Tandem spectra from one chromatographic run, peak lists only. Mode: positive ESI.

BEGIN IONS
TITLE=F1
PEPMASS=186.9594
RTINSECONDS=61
96.9665 59
97.9659 306
98.9342 75
98.9587 95
98.9752 76
99.9650 121
100.9066 58
100.9346 549
101.9277 105
113.9567 230
114.9639 104
116.9645 282
117.9817 59
118.9398 999
118.9669 197
121.0059 84
126.9530 127
128.9363 330
128.9540 368
132.9419 67
135.9478 137
136.9466 323
141.9530 79
145.9308 106
153.9667 71
154.9682 70
156.9621 60
186.9622 69
END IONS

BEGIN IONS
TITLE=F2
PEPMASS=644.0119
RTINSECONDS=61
158.9136 490
220.8992 466
253.9140 362
289.9808 460
333.9292 245
345.8396 178
354.9801 331
432.7220 319
453.9868 325
455.7114 447
506.8873 600
511.8025 251
513.8675 251
539.5090 319
562.0208 460
582.0402 349
591.9675 637
602.0327 999
603.0273 845
619.9636 325
621.9935 331
623.1828 484
END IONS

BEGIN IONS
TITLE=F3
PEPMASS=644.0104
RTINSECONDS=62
120.9866 124
271.9731 89
290.9532 78
334.1078 85
351.9690 89
358.9221 138
393.9831 99
395.9709 75
409.1231 90
442.8884 137
445.7417 141
477.9869 113
492.2050 79
492.6983 79
508.3045 165
511.7274 73
518.0031 85
518.0613 129
524.6495 81
542.0005 130
582.0107 244
582.9493 76
595.9797 93
599.9844 166
601.9256 129
602.0196 562
621.9688 99
644.0051 999
END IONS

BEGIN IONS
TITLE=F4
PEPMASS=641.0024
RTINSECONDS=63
373.9699 59
376.9580 101
392.0512 101
400.3256 52
419.0652 77
424.4163 172
438.0241 158
499.6083 73
512.8110 54
527.7338 82
540.0189 140
541.0319 119
546.8212 52
555.9403 111
562.0159 72
582.0096 132
583.0187 70
585.0363 73
602.0219 999
603.0111 109
619.9556 62
624.0096 70
637.9876 98
END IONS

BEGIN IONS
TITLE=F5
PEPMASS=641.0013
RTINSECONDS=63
363.0149 203
393.9676 54
478.9988 44
539.9957 63
559.9943 100
582.0085 166
602.0247 999
603.0153 190
604.0134 87
622.0186 178
641.0060 179
END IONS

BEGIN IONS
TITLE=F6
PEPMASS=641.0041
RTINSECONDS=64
232.0019 55
242.8655 80
308.9056 106
319.9921 106
335.9282 96
360.3178 57
455.9770 57
475.7070 61
481.0699 82
521.9649 83
536.7629 82
540.9932 45
549.0894 52
562.0037 63
582.0242 222
583.3976 35
601.4637 80
602.0192 999
602.1353 69
602.9547 37
603.0295 108
604.0391 80
622.7392 36
630.9962 122
633.7978 90
END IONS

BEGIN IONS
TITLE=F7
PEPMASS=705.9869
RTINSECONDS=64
188.0054 107
310.9312 73
348.7886 58
391.8821 71
416.9604 113
519.9925 155
558.0344 107
560.7059 70
573.9655 57
582.0100 123
599.9492 219
602.0134 531
603.0162 83
616.1228 62
622.0427 89
623.0399 70
625.2150 78
643.9599 147
644.0029 999
645.0103 164
645.9877 50
664.8005 92
685.9150 87
685.9714 96
705.9934 696
END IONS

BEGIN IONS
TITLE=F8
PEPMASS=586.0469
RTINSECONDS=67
140.0672 157
214.9173 165
228.9908 88
289.9344 75
290.9223 192
316.9136 168
329.9232 110
334.0133 66
348.8694 143
391.9791 115
407.8190 84
413.9723 112
423.7823 177
455.9952 225
475.9849 364
482.1708 88
538.0248 112
549.7155 73
558.0154 999
559.0046 212
578.5879 128
END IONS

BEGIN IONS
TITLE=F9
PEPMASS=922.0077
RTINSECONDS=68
208.9749 97
218.8831 52
270.8633 75
297.1941 103
298.0916 81
299.1394 120
301.1267 129
476.7515 86
486.9236 76
491.1058 109
520.3563 85
552.5168 105
564.7296 102
656.9804 88
676.9775 105
709.9257 65
713.5736 68
735.4553 40
739.7191 68
789.8979 99
922.0188 999
END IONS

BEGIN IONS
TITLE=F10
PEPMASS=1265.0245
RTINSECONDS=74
298.0899 102
482.7632 127
548.7773 113
555.6533 77
560.6036 68
580.6318 60
581.9067 80
621.9586 105
622.0236 98
643.9257 56
644.0195 999
645.0096 220
878.5130 82
1036.9131 73
1091.4963 73
1119.7112 49
1126.7163 103
1180.8827 56
1215.5515 107
END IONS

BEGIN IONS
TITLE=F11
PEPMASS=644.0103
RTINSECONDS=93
310.9475 66
329.9684 76
331.0073 48
373.9377 66
393.9654 76
415.9102 48
435.9716 79
453.9980 43
455.9978 81
501.9957 40
519.9931 74
537.9908 46
540.0147 54
551.6465 67
562.0189 94
568.1425 47
582.0084 68
601.9300 46
601.9674 103
602.0115 364
602.9995 110
604.0607 42
619.9229 48
619.9620 41
637.9694 142
639.9767 75
640.9868 133
644.0028 999
END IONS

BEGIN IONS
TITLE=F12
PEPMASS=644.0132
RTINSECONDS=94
120.9781 159
189.0558 219
206.9477 148
289.9463 192
310.9892 120
315.2800 547
394.9841 95
453.9706 148
460.9597 180
497.0020 118
517.9918 302
562.0190 88
568.6564 155
582.0385 122
597.9841 120
601.9683 118
602.0219 999
602.9189 148
603.0277 475
603.9720 157
619.9713 111
622.0286 148
624.0774 187
639.9751 78
640.9129 189
640.9817 141
642.0316 166
END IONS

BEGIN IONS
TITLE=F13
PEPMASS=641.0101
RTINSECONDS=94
373.9779 65
413.9866 59
455.9711 106
456.0116 81
460.9982 98
461.8490 75
517.9629 59
521.9910 52
539.7120 68
562.0074 42
582.0164 61
602.0132 999
602.3022 39
603.0014 60
603.0463 61
604.0151 93
604.2310 79
619.9435 84
END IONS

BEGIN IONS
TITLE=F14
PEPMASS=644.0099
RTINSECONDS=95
186.9654 186
224.9756 100
264.8515 123
272.8280 137
278.9939 130
280.1005 151
316.7970 111
327.1963 167
334.9380 102
382.8485 76
458.0152 109
494.7683 142
519.1886 127
538.0009 74
542.0107 128
553.1288 90
582.0415 102
597.9520 93
602.0519 445
602.1544 114
602.3340 93
603.0249 297
619.9067 81
620.0070 125
637.9957 157
639.9953 206
641.0272 100
644.0077 999
END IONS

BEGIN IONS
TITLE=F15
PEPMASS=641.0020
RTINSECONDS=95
217.2510 115
248.9624 164
331.9462 164
351.9549 178
456.1369 217
457.9846 120
477.8186 137
478.0122 107
494.7870 117
561.9827 142
562.0289 154
582.0189 186
596.0111 230
602.0216 999
602.1212 195
603.0443 327
617.9708 95
619.9686 85
623.9438 147
631.4875 303
637.9954 188
END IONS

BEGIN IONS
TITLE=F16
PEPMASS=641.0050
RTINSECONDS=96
214.9138 127
315.0150 105
318.9926 218
340.8896 168
381.8632 138
382.0378 102
397.0347 97
401.9222 97
478.0995 84
484.8305 163
539.9950 93
542.0051 97
562.0316 102
581.9524 82
597.9826 100
601.9441 86
602.0189 999
602.3502 57
602.9367 193
603.0166 118
616.9076 54
619.7546 59
621.0068 80
623.0182 82
END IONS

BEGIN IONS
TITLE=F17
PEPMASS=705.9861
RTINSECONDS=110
236.9452 139
411.1061 196
412.0608 183
455.9993 216
460.9774 142
510.2262 158
511.6916 259
535.7251 186
540.9947 123
562.0349 188
570.8118 139
582.0123 379
585.1495 196
601.9730 445
602.0303 920
602.2266 120
603.0255 243
622.0298 145
622.0970 229
623.0306 115
644.0182 999
644.9991 147
645.0233 147
645.9026 115
646.1102 221
677.9816 229
685.9777 109
690.0342 128
END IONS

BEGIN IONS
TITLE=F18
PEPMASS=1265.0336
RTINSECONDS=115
261.1044 88
534.6913 92
534.7290 89
537.7634 74
545.6851 51
561.3133 111
575.6156 72
597.8098 68
605.9510 71
616.8289 102
644.0157 999
644.0787 139
644.9326 97
645.0038 228
700.8216 74
887.1109 103
928.8007 100
957.6082 62
1036.4877 42
1214.9127 63
END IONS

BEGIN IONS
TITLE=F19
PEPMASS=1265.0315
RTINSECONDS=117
504.5963 38
584.7352 70
598.6507 77
601.8422 78
613.8508 94
644.0058 999
645.0010 78
645.9709 54
771.6212 120
842.2427 94
856.5154 77
858.0731 59
953.6946 110
1119.9625 65
1121.3030 87
END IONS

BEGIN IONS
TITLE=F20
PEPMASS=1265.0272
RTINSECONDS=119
380.8752 79
510.7339 131
537.9503 101
565.8613 79
584.7198 154
618.7174 92
643.9551 145
644.0104 999
645.0147 350
646.9695 102
724.6325 137
727.7361 96
732.5930 72
888.0987 65
922.8997 80
996.5469 50
1180.5433 102
END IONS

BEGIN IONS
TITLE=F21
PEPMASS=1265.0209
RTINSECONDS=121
140.9106 62
288.1277 124
290.2685 126
333.2725 108
475.7286 153
592.1111 96
606.9586 128
643.8138 75
643.9122 89
644.0037 999
645.0271 210
647.2546 62
675.8170 46
728.7382 142
824.8392 128
838.6836 60
896.7377 71
910.2147 92
924.6368 100
1087.4598 60
1089.4688 57
1121.4215 80
1140.9229 76
1162.8032 92
1163.8094 87
1213.7781 124
END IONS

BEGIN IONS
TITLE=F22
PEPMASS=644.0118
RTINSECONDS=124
206.9558 154
252.9409 182
274.0072 206
307.9551 121
311.2161 99
331.9770 121
371.9174 91
375.0825 89
390.9577 115
392.0210 89
397.9429 93
453.9412 104
455.8615 153
459.9387 167
517.9399 143
521.9807 147
538.0248 160
539.0178 102
562.0354 123
599.9402 106
602.0245 999
603.0200 158
603.1179 125
604.0359 91
617.9536 91
619.9584 141
622.0132 112
640.9540 121
END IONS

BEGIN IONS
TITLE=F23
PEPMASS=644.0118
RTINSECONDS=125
147.9615 157
244.9279 145
258.9712 112
266.8284 188
267.9910 223
291.9289 139
298.7519 107
330.1089 154
349.1952 110
350.9641 145
351.9634 134
352.9469 98
380.8406 121
408.9938 69
418.0416 76
464.8407 60
490.0082 123
499.9310 81
517.6985 118
519.9985 268
540.0123 87
543.0046 81
582.0013 96
602.0189 386
602.2233 125
603.0354 110
637.9835 65
644.0101 999
END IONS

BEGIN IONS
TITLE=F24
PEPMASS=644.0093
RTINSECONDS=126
269.9317 147
417.9456 84
433.0023 100
454.0440 66
456.0004 138
477.9811 198
498.9893 108
501.9719 93
517.9612 122
518.0217 87
519.1588 84
520.0790 94
543.0689 130
548.1166 84
550.7884 101
591.0604 89
599.9670 140
600.9874 80
602.0409 624
603.0179 45
603.0795 177
619.9533 86
619.9960 61
623.0402 89
640.9899 66
644.0105 999
END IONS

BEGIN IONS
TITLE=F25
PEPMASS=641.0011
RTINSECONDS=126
174.0186 119
231.2618 144
343.2237 128
351.9847 112
357.9816 84
393.9933 100
456.0118 169
456.0463 82
464.8040 93
517.9883 80
518.0175 93
540.0368 103
541.0073 57
562.0053 89
565.8169 144
582.0190 100
601.9323 187
602.0276 999
603.0408 231
604.0370 98
604.0766 55
606.0737 162
619.8900 77
619.9510 139
624.5459 142
END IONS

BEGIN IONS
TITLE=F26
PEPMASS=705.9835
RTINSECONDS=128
245.9091 69
278.9460 88
323.9566 124
398.1450 104
416.7952 116
427.2047 111
435.9714 144
452.7746 103
460.8519 71
484.9861 88
493.9369 81
517.9840 68
520.5168 112
540.0157 73
573.9570 73
582.0281 265
601.9424 76
602.0190 536
622.0640 255
637.9770 79
643.8665 124
644.0123 999
644.0932 79
646.0414 81
663.9918 99
685.9739 94
686.9954 126
691.0126 69
END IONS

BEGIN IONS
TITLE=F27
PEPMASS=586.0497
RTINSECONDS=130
183.1228 198
306.8168 135
312.9278 146
330.0179 135
359.8523 87
393.9716 184
412.9511 95
413.9666 139
450.8378 78
475.7270 140
475.9842 112
476.0130 122
496.0142 80
557.9255 82
558.0108 999
559.0405 118
561.7351 51
586.0422 256
END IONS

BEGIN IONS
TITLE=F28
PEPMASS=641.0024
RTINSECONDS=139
232.9309 49
298.9944 52
315.9418 44
319.9954 52
328.9994 82
342.1490 49
377.1452 41
391.9744 38
393.9662 48
411.0411 33
414.9328 36
459.9834 46
475.0929 33
511.1842 77
522.0092 36
538.0112 47
551.3145 48
582.0264 43
602.0201 999
602.1091 55
602.9869 59
603.0695 31
604.0178 58
623.4331 34
624.0168 73
628.6310 36
637.9681 42
641.0040 350
END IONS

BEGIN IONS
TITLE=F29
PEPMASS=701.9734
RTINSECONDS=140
361.0085 146
413.8819 78
474.8195 131
493.1875 85
518.0181 151
544.8851 118
551.7714 115
562.6673 126
602.0212 247
602.0859 115
603.0192 90
605.2328 105
622.0693 72
637.9593 92
641.4805 161
644.0065 999
645.0035 63
658.0015 90
667.0477 103
END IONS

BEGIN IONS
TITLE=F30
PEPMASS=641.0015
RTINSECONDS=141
151.9856 46
271.0125 75
319.9864 59
355.9548 36
394.9952 50
423.7870 24
436.9653 25
438.8331 39
447.7392 62
460.0052 51
474.8881 55
501.1085 44
511.1901 63
517.9985 80
521.8257 24
522.7471 38
539.0275 36
540.0077 128
562.0132 72
582.0113 64
602.0267 999
603.0207 229
622.0179 44
622.0750 33
631.5206 36
632.4441 30
637.8739 36
END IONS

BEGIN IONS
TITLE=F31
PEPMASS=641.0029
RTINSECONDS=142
253.0731 60
275.9431 120
352.0454 84
352.8237 103
374.1033 107
417.1945 69
438.7935 55
473.1744 109
511.8176 115
512.7059 94
518.0061 65
538.0062 82
540.0060 162
544.6247 97
553.2536 101
558.0157 78
571.0994 103
582.0107 55
596.3702 65
599.7904 81
601.7790 63
601.9571 93
602.0204 999
603.0292 313
617.9681 65
620.8057 68
637.9927 159
END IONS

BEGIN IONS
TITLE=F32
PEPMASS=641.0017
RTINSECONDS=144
172.8102 42
197.0753 66
294.1624 67
318.9893 26
333.9575 49
358.8634 39
371.1359 79
416.9512 35
433.1024 59
442.8132 49
454.0029 38
455.9803 77
477.9839 37
517.9918 42
519.2005 21
519.9939 38
521.0027 42
534.8544 30
540.0455 39
541.0006 33
573.6642 33
577.2331 47
601.9725 82
602.0267 999
603.0192 214
637.9598 78
641.0112 268
END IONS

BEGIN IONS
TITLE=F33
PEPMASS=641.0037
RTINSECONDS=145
144.9899 52
290.9267 47
300.9904 38
310.9771 66
393.9662 59
436.0364 54
456.0040 51
460.9273 47
461.0747 46
469.7845 35
482.9138 46
492.9030 62
542.2135 52
562.0021 44
573.9710 48
582.0126 75
582.0695 42
582.4714 69
602.0190 999
603.0070 86
604.0168 47
606.0172 39
606.2761 30
622.0327 43
630.9941 44
638.9842 35
640.9969 215
END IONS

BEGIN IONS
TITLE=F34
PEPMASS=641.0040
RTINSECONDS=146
251.1331 87
316.0164 72
352.0781 104
379.0651 82
414.0490 63
431.1620 69
436.7655 87
436.9893 104
452.8874 87
455.9781 69
456.0211 75
477.9952 83
479.9911 64
499.9840 88
507.0685 62
520.0095 69
523.0925 61
538.0098 66
562.0273 75
582.0353 115
593.9618 114
601.9292 78
602.0280 999
602.3174 69
603.0249 303
603.0942 72
622.0016 78
623.0660 112
END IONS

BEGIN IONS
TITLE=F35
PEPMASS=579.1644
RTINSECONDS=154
232.0241 73
279.1000 59
281.9602 78
300.7427 32
301.0724 999
301.1273 108
302.0798 82
302.3604 62
315.1373 133
323.0599 59
324.0497 45
362.8331 89
364.0103 73
403.1049 67
431.1042 68
438.0776 51
461.1270 58
501.9348 53
522.9531 76
540.1423 44
550.9507 35
END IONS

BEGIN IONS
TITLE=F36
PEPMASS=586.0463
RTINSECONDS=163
98.9767 168
166.9642 165
172.8698 155
207.1394 54
246.9162 149
290.9683 114
314.1883 136
351.9745 105
352.9397 99
355.9474 108
451.9582 99
455.9934 99
473.1711 93
475.9415 151
476.0040 161
480.8418 139
484.9917 91
490.9327 199
537.9847 54
558.0259 999
559.0390 294
564.0349 105
END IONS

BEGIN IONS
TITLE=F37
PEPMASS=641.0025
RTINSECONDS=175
145.1174 107
176.9374 78
243.9606 113
271.1529 93
287.9480 81
301.9861 116
324.1821 105
327.9998 80
328.9453 85
372.9734 87
390.1767 85
450.5283 96
464.9432 95
476.9337 76
492.9056 77
518.9922 96
519.9214 97
521.1161 80
538.0391 160
542.0065 75
558.0442 101
601.9495 154
602.0322 999
602.1215 183
603.0172 195
603.0718 162
619.9720 83
639.2265 93
END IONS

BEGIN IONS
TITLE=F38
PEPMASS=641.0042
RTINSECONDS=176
142.0040 116
308.9487 124
309.0103 139
310.9450 113
360.8448 128
386.0748 152
415.9823 81
454.9062 116
493.7304 76
504.0081 141
518.0039 124
522.9740 105
537.9844 181
538.0296 252
539.9590 103
540.0109 181
540.9992 202
574.2684 84
578.2032 92
581.9979 139
582.0421 205
602.0101 999
602.9754 84
603.0245 200
619.9118 89
619.9995 110
621.9824 123
623.0050 102
END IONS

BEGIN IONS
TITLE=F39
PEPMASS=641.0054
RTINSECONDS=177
204.9753 71
258.9402 95
267.9503 64
271.0820 61
274.9328 78
323.0179 104
323.6978 81
351.9476 69
362.0709 87
362.9003 93
369.0457 62
380.0032 76
425.0587 112
437.0475 73
467.1198 71
497.9982 111
537.9603 72
539.4457 86
539.9933 204
562.0481 68
582.0216 142
588.9660 79
601.9106 73
602.0214 999
603.0266 264
611.1218 67
619.9913 87
640.9976 234
END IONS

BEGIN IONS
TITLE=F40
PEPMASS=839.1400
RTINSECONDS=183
218.0669 172
218.1245 999
218.1668 119
219.1343 219
220.1186 67
237.0277 57
253.1223 56
282.0850 74
334.1432 44
372.9444 72
374.0659 66
502.9114 65
540.0532 54
596.9858 63
609.2450 43
622.0714 42
634.7313 46
642.9880 40
644.0474 116
652.1763 54
653.8917 49
660.1758 29
675.1663 52
677.1065 60
677.9575 71
719.7816 36
732.4900 60
END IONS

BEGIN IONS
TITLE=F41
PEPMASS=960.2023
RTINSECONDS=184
134.9995 156
206.0974 62
292.1430 122
308.1540 554
309.1478 421
313.2130 98
339.1712 999
340.1729 402
340.2149 112
446.9384 62
464.1203 81
518.0576 48
550.0192 70
553.8951 106
592.9210 109
643.9829 61
644.0201 99
664.8578 52
667.0510 37
693.5394 43
696.0677 64
707.9562 84
728.9457 40
741.2288 62
772.3199 128
775.8296 58
842.8953 52
916.1748 50
END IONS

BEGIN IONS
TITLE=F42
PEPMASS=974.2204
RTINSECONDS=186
150.0912 33
188.9232 35
216.8695 24
254.8238 44
268.7758 31
275.1182 21
291.1641 35
321.1553 25
322.1148 20
322.1716 389
322.2454 25
323.1723 73
327.9983 30
352.1465 28
353.1451 163
353.1876 999
353.4088 24
354.1860 292
355.1978 62
356.1978 22
365.1122 27
412.7917 22
474.1082 33
567.8437 37
585.9626 23
643.9989 24
691.0897 23
704.8573 21
END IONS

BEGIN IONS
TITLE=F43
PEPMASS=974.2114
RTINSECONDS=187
176.8790 27
251.1296 22
292.1535 25
305.1701 35
322.1559 156
322.1731 194
323.1815 22
324.1615 28
343.2233 25
350.7877 30
353.1877 999
354.1873 135
356.1729 30
396.9675 24
473.0674 21
570.8799 23
594.3790 24
622.0253 24
643.9955 28
696.8754 29
742.3684 27
745.0773 21
759.0818 26
956.5508 22
END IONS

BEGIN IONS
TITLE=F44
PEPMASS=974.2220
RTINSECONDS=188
250.1062 47
270.9713 44
300.8393 78
322.1675 436
323.1652 197
328.8090 54
353.1898 999
354.1815 254
355.1960 48
469.0128 74
479.9437 83
483.4308 64
517.0920 79
520.7628 61
593.0331 52
598.0232 56
609.4613 46
644.0283 39
679.8126 51
697.3896 70
734.9894 40
737.2463 65
742.3470 58
785.9675 51
822.9946 64
853.9944 80
856.4613 41
918.4185 46
END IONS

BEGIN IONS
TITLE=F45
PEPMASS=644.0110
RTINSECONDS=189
237.0367 169
267.9212 122
286.0540 124
308.9937 102
326.9537 132
327.9716 132
366.7888 113
373.9825 122
389.9652 134
393.9734 140
394.9702 106
446.9097 116
456.9913 200
486.9908 129
517.9961 114
519.0238 122
519.9728 119
520.9999 105
537.9959 137
562.0097 114
579.9514 124
582.0157 235
599.9556 105
602.0211 999
603.0179 395
623.9498 122
639.9974 108
644.0151 595
END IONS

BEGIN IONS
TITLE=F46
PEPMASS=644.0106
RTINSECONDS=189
186.9589 117
211.9779 222
249.0036 150
285.0780 117
290.0824 197
341.7708 127
371.9839 183
377.8495 160
392.0092 134
433.9841 173
434.1046 146
435.9652 212
447.8336 177
517.9717 132
540.0103 138
540.0422 165
554.8243 119
562.0143 173
563.0067 132
597.9676 150
599.9819 123
601.9229 127
602.0087 999
602.9955 138
603.0339 218
603.9454 136
604.0172 121
617.2818 140
END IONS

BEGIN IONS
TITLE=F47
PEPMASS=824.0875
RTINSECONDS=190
203.0724 990
203.1205 117
208.1012 88
245.1176 100
247.0687 95
366.0489 144
397.0485 74
467.1832 110
477.4448 111
487.5034 77
512.8672 122
516.5822 142
604.9031 106
622.0231 232
627.0787 83
643.9941 999
644.9647 97
645.0061 60
645.1343 124
646.0420 63
649.0038 142
652.9423 113
676.7960 60
689.1151 117
705.8807 75
711.3495 66
745.1246 102
749.9973 102
END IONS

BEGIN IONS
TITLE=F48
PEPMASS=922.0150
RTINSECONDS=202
286.1288 105
400.0065 84
450.9754 127
493.0265 149
501.1005 79
523.1690 76
549.4179 132
552.1068 86
620.0466 192
622.0109 70
623.0406 155
624.1645 79
644.0063 263
677.9899 120
702.6141 88
713.9608 58
718.1755 84
726.6462 51
746.7249 108
791.0160 86
798.8463 94
831.0406 93
840.2076 57
842.0725 62
847.0818 84
847.6593 58
852.1692 65
922.0183 999
END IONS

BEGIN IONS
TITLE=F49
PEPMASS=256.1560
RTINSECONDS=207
95.0512 105
99.0043 100
109.0684 367
109.1135 98
110.0703 107
119.0902 110
131.0880 127
136.1244 107
137.0990 373
138.0998 74
146.0417 86
149.1246 105
154.0943 83
154.1266 999
155.1224 85
164.0782 68
178.1256 113
186.1326 53
205.0167 93
227.1521 38
END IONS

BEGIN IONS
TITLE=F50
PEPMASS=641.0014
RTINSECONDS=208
161.0985 56
184.1500 45
207.9598 75
250.7992 58
299.9902 61
301.0133 80
361.0089 55
394.8912 56
413.9960 42
445.7274 40
461.9191 48
503.0580 42
511.9212 48
512.7891 40
516.7188 61
531.1447 51
539.9990 77
543.0018 48
559.6776 42
562.0178 56
575.9658 41
582.0271 89
602.0250 999
603.0027 77
603.0447 256
604.3285 45
619.9511 61
641.0100 168
END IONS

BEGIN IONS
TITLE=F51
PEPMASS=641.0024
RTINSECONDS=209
205.1281 59
241.0762 67
248.9108 55
290.9324 71
321.1436 75
331.1333 66
366.8260 72
375.0989 64
399.1461 58
429.1028 59
477.9784 70
478.0172 72
493.0996 78
502.2625 67
507.0135 62
518.0112 139
520.0058 92
575.2773 65
581.9958 55
588.2203 60
596.9591 86
602.0236 999
602.9555 55
603.0470 101
604.0364 97
619.0322 80
619.9397 54
641.0027 110
END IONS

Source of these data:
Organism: Trachymyrmex septentrionalis fungus garden (with Leucoagaricus fungus)
Acquired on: maXis
Material: fungus garden
Latitude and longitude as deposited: 34.68 N, 78.60 W
Extract: dichloromethane-methanol 2:1
Health: healthy
Setting: North Carolina (colony collection site)
Method: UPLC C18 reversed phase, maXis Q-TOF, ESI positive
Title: Fungus-growing T. septentrionalis Gardens Extracts LC-MS/MS
Tags: Trachymyrmex septentrionalis
